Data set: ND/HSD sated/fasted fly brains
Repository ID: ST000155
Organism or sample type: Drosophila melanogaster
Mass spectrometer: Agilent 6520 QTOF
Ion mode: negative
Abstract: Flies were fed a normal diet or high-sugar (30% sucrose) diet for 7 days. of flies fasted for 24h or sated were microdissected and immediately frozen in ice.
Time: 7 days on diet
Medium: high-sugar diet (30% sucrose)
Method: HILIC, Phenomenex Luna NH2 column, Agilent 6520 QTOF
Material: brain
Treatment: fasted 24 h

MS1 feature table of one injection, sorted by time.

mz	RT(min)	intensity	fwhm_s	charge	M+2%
455.831	32.03	6.9e2	12	-	-
285.046	32.04	1.3e3	33	-	-
691.976	32.04	1.3e3	78	-	-
234.925	32.04	9.7e2	11	-	-
605.998	32.04	7.0e2	56	-	-
807.986	32.04	6.9e2	30	-	-
364.888	32.04	6.4e2	18	-	-
399.867	32.06	6.9e2	7	-	-
374.851	32.06	6.8e2	59	-	-
253.019	32.08	1.0e3	47	-	-
247.051	32.08	8.7e2	24	-	-
287.913	32.08	6.4e2	34	-	-
177.045	32.09	1.3e3	8	-	-
520.846	32.09	9.2e2	93	-	-
457.831	32.16	1.3e3	114	-	-
171.141	32.16	1.1e3	11	-	-
455.834	32.18	7.8e2	45	-	-
254.907	32.19	6.9e2	46	-	-
330.915	32.21	1.1e3	42	-	-
413.870	32.21	7.7e2	11	-	-
416.872	32.21	7.3e2	39	-	-
1031.982	32.23	8.6e2	42	-	-
138.939	32.24	6.6e2	21	-	-
293.890	32.26	1.2e3	128	-	-
311.906	32.26	8.4e2	83	-	-
500.838	32.29	1.5e3	62	-	-
156.945	32.31	1.4e3	16	-	-
234.922	32.33	1.5e3	26	-	-
194.940	32.33	1.2e3	10	-	-
209.068	32.33	9.2e2	56	-	-
314.903	32.34	6.6e2	10	-	-
272.879	32.34	6.5e2	33	-	-
656.792	32.36	8.5e2	41	1	-
441.871	32.36	8.1e2	43	-	-
288.910	32.39	1.5e3	31	-	-
415.873	32.39	9.2e2	81	-	-
294.889	32.39	8.6e2	28	-	-
724.489	32.41	7.4e2	36	-	-
165.021	32.41	6.6e2	10	-	-
380.905	32.43	1.1e3	117	-	-
969.006	32.43	8.2e2	9	-	-
710.472	32.46	9.1e2	81	1	-
194.937	32.48	1.3e3	6	-	-
285.047	32.49	1.2e3	21	-	-
260.919	32.49	7.3e2	19	-	-
399.863	32.51	6.6e2	70	-	-
199.170	32.53	6.6e2	55	-	-
458.829	32.54	9.1e2	120	-	-
233.046	32.56	1.0e3	41	-	-
186.972	32.56	1.0e3	6	-	-
723.982	32.56	1.0e3	87	-	-
314.905	32.56	8.3e2	17	-	-
212.913	32.56	7.5e2	87	-	-
807.992	32.56	7.0e2	26	-	-
171.139	32.58	1.1e3	71	-	-
152.932	32.58	7.8e2	6	-	-
710.966	32.58	7.3e2	12	-	-
115.077	32.59	1.0e3	52	-	-
247.046	32.59	9.9e2	14	-	-
330.918	32.59	7.4e2	8	-	-
195.035	32.59	7.2e2	5	-	-
283.264	32.61	1.4e3	133	-	-
247.050	32.61	1.0e3	12	-	-
577.820	32.61	8.6e2	87	-	-
370.868	32.63	1.5e3	120	-	-
259.922	32.63	1.3e3	9	-	-
192.904	32.63	1.2e3	65	-	-
174.060	32.63	7.5e2	33	-	-
285.099	32.68	2.0e3	160	-	-
294.890	32.68	8.1e2	18	-	-
807.993	32.68	7.9e2	11	-	-
234.922	32.69	1.3e3	89	-	-
260.919	32.69	7.4e2	78	-	-
968.998	32.71	9.9e2	88	-	-
656.792	32.71	7.0e2	101	-	-
519.849	32.73	9.8e2	69	-	-
314.900	32.76	7.2e2	37	-	-
417.077	32.78	7.3e2	19	-	-
177.043	32.79	1.1e3	20	-	-
706.994	32.79	6.4e2	32	-	-
285.045	32.81	1.4e3	10	-	-
121.030	32.81	1.1e3	40	-	-
194.939	32.84	1.3e3	24	-	-
413.876	32.84	7.7e2	8	-	-
257.925	32.86	1.1e3	51	-	-
59.015	32.86	1.0e3	22	-	-
285.048	32.88	1.4e3	16	-	-
186.974	32.88	1.0e3	51	-	-
129.091	32.89	7.1e2	57	-	-
552.818	32.91	8.1e2	30	-	-
263.039	32.91	6.6e2	9	-	-
141.015	32.93	7.6e2	45	-	-
196.903	32.93	7.1e2	33	-	-
723.486	32.96	9.5e2	6	-	-
579.819	32.96	9.3e2	26	-	-
430.834	32.96	6.6e2	18	-	-
274.880	32.98	1.2e3	29	-	-
214.912	32.98	7.3e2	18	-	-
287.913	32.98	6.8e2	26	-	-
233.924	32.99	1.5e3	40	-	-
235.179	32.99	8.2e2	8	-	-
358.882	33.01	7.3e2	22	-	-
150.935	33.01	7.1e2	23	-	-
193.054	33.04	1.4e3	120	-	-
723.479	33.04	1.2e3	87	-	-
247.047	33.04	9.2e2	13	-	-
285.047	33.06	1.2e3	23	-	-
330.915	33.06	7.5e2	29	-	-
287.908	33.06	7.3e2	7	-	-
552.818	33.09	8.0e2	22	-	-
374.851	33.09	8.0e2	43	-	-
617.160	33.09	6.5e2	10	-	-
417.073	33.11	8.8e2	12	-	-
579.812	33.11	7.2e2	9	-	-
457.834	33.13	1.1e3	15	-	-
209.065	33.13	7.8e2	7	-	-
138.936	33.16	8.0e2	19	-	-
233.046	33.24	8.4e2	15	-	-
247.049	33.28	1.1e3	5	-	-
638.778	33.28	7.5e2	10	1	-
580.813	33.31	7.3e2	58	-	-
455.831	33.34	8.4e2	11	-	-
186.976	33.36	1.1e3	7	-	-
177.041	33.36	8.2e2	17	-	-
374.853	33.38	7.0e2	10	-	-
257.925	33.39	1.2e3	97	-	-
318.888	33.39	1.1e3	82	-	-
330.917	33.39	7.5e2	19	-	-
807.991	33.43	6.8e2	54	-	-
247.050	33.44	1.0e3	8	-	-
253.020	33.46	9.6e2	50	-	-
274.881	33.48	1.3e3	60	-	-
150.936	33.48	6.6e2	18	-	-
249.017	33.49	1.0e3	9	-	-
205.158	33.49	6.7e2	20	-	-
314.907	33.49	6.6e2	9	-	-
1031.979	33.51	9.1e2	73	-	-
134.971	33.51	6.7e2	18	-	-
227.201	33.53	8.5e2	58	-	-
138.940	33.56	7.5e2	15	-	-
270.881	33.58	1.6e3	125	-	-
723.988	33.58	6.9e2	9	-	-
177.044	33.61	9.3e2	5	-	-
235.182	33.63	8.1e2	36	-	-
330.917	33.63	7.6e2	15	-	-
293.890	33.66	9.7e2	80	-	-
199.169	33.66	8.4e2	16	-	-
706.995	33.68	6.8e2	49	-	-
209.069	33.71	8.0e2	24	-	-
579.820	33.76	6.6e2	7	-	-
294.889	33.78	7.8e2	33	-	-
129.092	33.78	7.4e2	26	-	-
141.017	33.78	7.4e2	8	-	-
1016.989	33.78	7.3e2	51	-	-
727.990	33.78	6.4e2	46	-	-
152.934	33.79	7.6e2	10	-	-
311.906	33.79	6.7e2	18	-	-
380.905	33.83	1.0e3	80	-	-
214.914	33.84	8.3e2	7	-	-
249.023	33.86	1.0e3	18	-	-
314.905	33.86	7.4e2	24	-	-
710.976	33.86	7.0e2	40	-	-
171.138	33.88	1.4e3	129	-	-
579.813	33.88	7.7e2	50	-	-
330.919	33.88	7.6e2	25	-	-
253.022	33.89	1.1e3	13	-	-
270.883	33.91	1.3e3	11	-	-
194.937	33.93	1.4e3	88	-	-
314.898	33.94	8.5e2	9	-	-
434.971	33.96	1.0e3	13	-	-
1042.040	33.98	9.2e2	109	-	-
233.924	33.99	1.4e3	41	-	-
214.912	33.99	9.4e2	47	-	-
235.182	33.99	8.0e2	23	-	-
152.932	33.99	7.8e2	14	-	-
441.870	33.99	6.8e2	44	-	-
724.484	34.03	6.9e2	113	-	-
259.921	34.04	8.7e2	29	-	-
311.906	34.04	7.5e2	26	-	-
297.026	34.06	6.7e2	9	-	-
233.045	34.08	9.6e2	54	-	-
114.926	34.08	7.8e2	55	-	-
723.984	34.08	7.0e2	21	-	-
285.099	34.11	1.8e3	121	-	-
247.048	34.11	1.2e3	48	-	-
285.047	34.13	1.4e3	165	-	-
517.852	34.14	7.8e2	22	-	-
287.911	34.14	7.0e2	36	-	-
260.919	34.14	6.9e2	8	-	-
212.913	34.14	6.9e2	13	-	-
199.167	34.16	6.9e2	11	-	-
500.834	34.18	1.1e3	6	-	-
417.073	34.18	6.9e2	12	-	-
270.882	34.19	1.3e3	16	-	-
370.872	34.19	8.4e2	11	-	-
209.068	34.19	7.7e2	11	-	-
354.852	34.23	6.7e2	35	-	-
150.937	34.24	9.6e2	54	-	-
577.820	34.26	6.6e2	20	-	-
259.921	34.31	9.9e2	7	-	-
59.015	34.33	1.1e3	41	-	-
121.032	34.34	7.7e2	14	-	-
294.888	34.36	6.7e2	35	-	-
358.878	34.38	9.6e2	9	-	-
330.913	34.38	7.3e2	24	-	-
192.903	34.39	1.3e3	146	-	-
94.981	34.39	8.1e2	13	-	-
254.906	34.39	7.4e2	14	-	-
517.855	34.39	6.6e2	22	-	-
194.902	34.41	6.8e2	16	-	-
150.934	34.43	6.8e2	8	-	-
517.848	34.44	7.5e2	11	-	-
233.924	34.46	1.5e3	45	-	-
247.046	34.46	1.3e3	24	-	-
186.973	34.46	1.2e3	21	-	-
120.038	34.46	1.1e3	38	-	-
370.869	34.46	8.4e2	16	-	-
311.904	34.46	7.2e2	13	-	-
579.817	34.48	6.6e2	25	-	-
288.909	34.49	1.9e3	121	-	-
115.077	34.49	1.1e3	13	-	-
314.901	34.49	8.6e2	24	-	-
577.818	34.49	6.9e2	12	-	-
177.039	34.51	9.7e2	14	-	-
227.201	34.51	7.4e2	12	-	-
253.019	34.53	8.2e2	17	-	-
112.985	34.53	7.4e2	8	-	-
259.918	34.53	7.3e2	16	-	-
519.848	34.54	7.5e2	66	-	-
1031.991	34.56	7.8e2	12	-	-
199.168	34.56	6.5e2	26	-	-
536.804	34.59	7.7e2	32	-	-
212.912	34.59	7.4e2	14	-	-
358.881	34.59	7.2e2	12	-	-
380.900	34.61	7.7e2	8	-	-
370.867	34.63	8.5e2	13	-	-
141.016	34.63	7.0e2	30	-	-
270.880	34.64	1.7e3	71	-	-
723.981	34.66	8.2e2	53	-	-
288.913	34.68	1.2e3	9	-	-
196.904	34.68	8.9e2	10	-	-
235.181	34.68	8.3e2	30	-	-
356.994	34.69	9.8e2	20	-	-
249.024	34.71	9.1e2	6	-	-
318.890	34.71	7.9e2	8	-	-
1042.032	34.74	7.4e2	16	-	-
257.923	34.78	8.8e2	14	-	-
455.836	34.78	7.1e2	38	-	-
458.824	34.78	7.0e2	4	-	-
358.876	34.78	7.0e2	22	-	-
194.938	34.79	1.1e3	8	-	-
199.172	34.81	6.7e2	26	-	-
233.043	34.84	1.1e3	14	-	-
121.028	34.93	7.2e2	32	-	-
259.923	34.94	8.7e2	32	-	-
120.039	34.96	1.3e3	9	-	-
274.880	34.99	9.8e2	57	-	-
358.880	34.99	6.5e2	16	-	-
330.916	35.01	7.4e2	18	-	-
314.899	35.01	6.6e2	15	-	-
257.925	35.06	8.9e2	8	-	-
214.913	35.06	7.9e2	33	-	-
176.931	35.06	6.8e2	11	-	-
354.853	35.06	6.4e2	36	-	-
234.920	35.08	1.3e3	11	-	-
193.054	35.08	1.3e3	32	-	-
253.021	35.08	9.5e2	41	-	-
807.991	35.08	9.2e2	31	-	-
260.918	35.08	8.0e2	44	-	-
294.888	35.08	6.5e2	22	-	-
171.138	35.09	1.3e3	55	-	-
196.902	35.09	7.0e2	19	-	-
259.921	35.11	8.8e2	21	-	-
356.992	35.13	1.3e3	22	-	-
274.879	35.13	1.0e3	15	-	-
908.051	35.13	6.5e2	33	-	-
517.852	35.14	6.7e2	60	-	-
254.905	35.14	6.4e2	17	-	-
288.909	35.16	1.7e3	35	-	-
233.043	35.16	9.7e2	9	-	-
370.867	35.16	9.1e2	68	-	-
457.831	35.16	7.7e2	44	-	-
176.930	35.16	6.7e2	25	-	-
234.922	35.18	1.3e3	145	-	-
235.180	35.18	7.0e2	15	-	-
364.886	35.18	6.5e2	45	-	-
330.912	35.19	8.2e2	6	-	-
318.886	35.21	1.0e3	99	-	-
358.876	35.21	6.8e2	15	-	-
536.807	35.21	6.5e2	85	-	-
212.915	35.23	6.4e2	34	-	-
259.919	35.24	6.9e2	10	-	-
434.971	35.26	7.3e2	88	-	-
723.979	35.26	6.4e2	19	-	-
270.882	35.33	1.5e3	15	-	-
1034.993	35.33	1.5e3	26	-	-
233.046	35.34	1.2e3	54	-	-
214.912	35.34	7.2e2	29	-	-
293.889	35.36	8.5e2	14	-	-
194.900	35.36	6.5e2	8	-	-
710.473	35.39	6.4e2	29	-	-
358.880	35.41	8.6e2	11	-	-
605.996	35.43	7.2e2	66	-	-
98.952	35.46	6.7e2	9	-	-
293.888	35.48	7.8e2	15	-	-
706.992	35.48	6.8e2	49	-	-
417.070	35.48	6.5e2	9	-	-
356.994	35.49	1.0e3	61	1	-
330.919	35.49	7.9e2	11	-	-
294.890	35.49	7.1e2	23	-	-
115.076	35.51	1.0e3	47	-	-
196.907	35.53	6.9e2	7	-	-
706.993	35.58	6.8e2	24	-	-
356.996	35.63	1.0e3	17	-	-
457.833	35.68	7.1e2	7	-	-
256.237	35.68	6.5e2	14	-	-
318.890	35.69	9.5e2	8	-	-
370.870	35.69	8.6e2	15	-	-
1031.982	35.69	7.7e2	55	-	-
253.019	35.71	9.0e2	47	-	-
358.879	35.73	8.2e2	15	-	-
177.041	35.74	1.1e3	133	-	-
272.882	35.74	8.1e2	20	-	-
458.830	35.74	6.5e2	35	-	-
374.852	35.74	6.5e2	27	-	-
435.082	35.76	1.7e3	12	1	-
417.074	35.76	7.5e2	13	-	-
247.048	35.78	1.3e3	97	-	-
249.019	35.78	1.2e3	12	-	-
235.181	35.78	7.6e2	57	-	-
314.902	35.78	6.6e2	6	-	-
193.054	35.79	1.2e3	69	-	-
150.936	35.79	8.2e2	22	-	-
134.973	35.79	7.4e2	22	-	-
214.910	35.79	7.1e2	29	-	-
318.887	35.81	7.7e2	69	-	-
294.887	35.81	6.9e2	31	-	-
205.159	35.81	6.4e2	15	-	-
212.915	35.81	6.4e2	15	-	-
257.924	35.83	1.1e3	81	-	-
358.881	35.86	1.0e3	7	-	-
330.916	35.88	8.0e2	34	-	-
227.202	35.89	6.5e2	22	-	-
121.030	35.91	7.2e2	66	-	-
354.854	35.93	7.0e2	55	-	-
457.831	35.94	7.4e2	34	-	-
270.881	35.99	1.5e3	33	-	-
120.038	35.99	1.1e3	59	-	-
358.878	36.03	7.7e2	15	-	-
274.880	36.04	8.5e2	50	-	-
314.903	36.04	7.5e2	6	-	-
227.198	36.06	7.0e2	11	-	-
209.064	36.06	6.8e2	9	-	-
194.940	36.08	1.5e3	8	-	-
132.936	36.08	1.4e3	35	-	-
176.926	36.08	7.1e2	10	-	-
227.204	36.09	8.8e2	5	-	-
199.168	36.11	6.7e2	20	-	-
134.971	36.11	6.4e2	16	-	-
398.866	36.23	1.2e3	10	-	-
518.844	36.23	7.8e2	11	-	-
727.993	36.24	6.4e2	28	-	-
134.973	36.26	6.6e2	30	-	-
380.904	36.28	7.9e2	86	-	-
710.973	36.28	6.6e2	24	-	-
253.019	36.29	7.8e2	32	-	-
120.036	36.31	7.2e2	16	-	-
440.875	36.33	1.1e3	15	-	-
285.048	36.33	1.0e3	6	-	-
199.170	36.36	8.6e2	10	-	-
260.918	36.39	6.7e2	23	-	-
138.940	36.43	6.7e2	24	-	-
270.883	36.44	1.2e3	12	-	-
209.066	36.46	6.7e2	10	-	-
314.905	36.46	6.4e2	17	-	-
233.047	36.48	1.0e3	23	-	-
256.237	36.49	7.4e2	11	-	-
259.919	36.51	8.0e2	21	-	-
807.987	36.59	7.6e2	19	-	-
254.905	36.63	6.6e2	16	-	-
270.879	36.64	1.3e3	14	-	-
214.914	36.64	8.3e2	53	-	-
234.920	36.66	1.1e3	9	-	-
370.868	36.71	8.5e2	47	-	-
253.017	36.73	7.7e2	7	-	-
314.904	36.74	6.7e2	9	-	-
247.045	36.76	1.2e3	10	-	-
1016.982	36.78	6.9e2	8	-	-
233.044	36.83	1.1e3	27	-	-
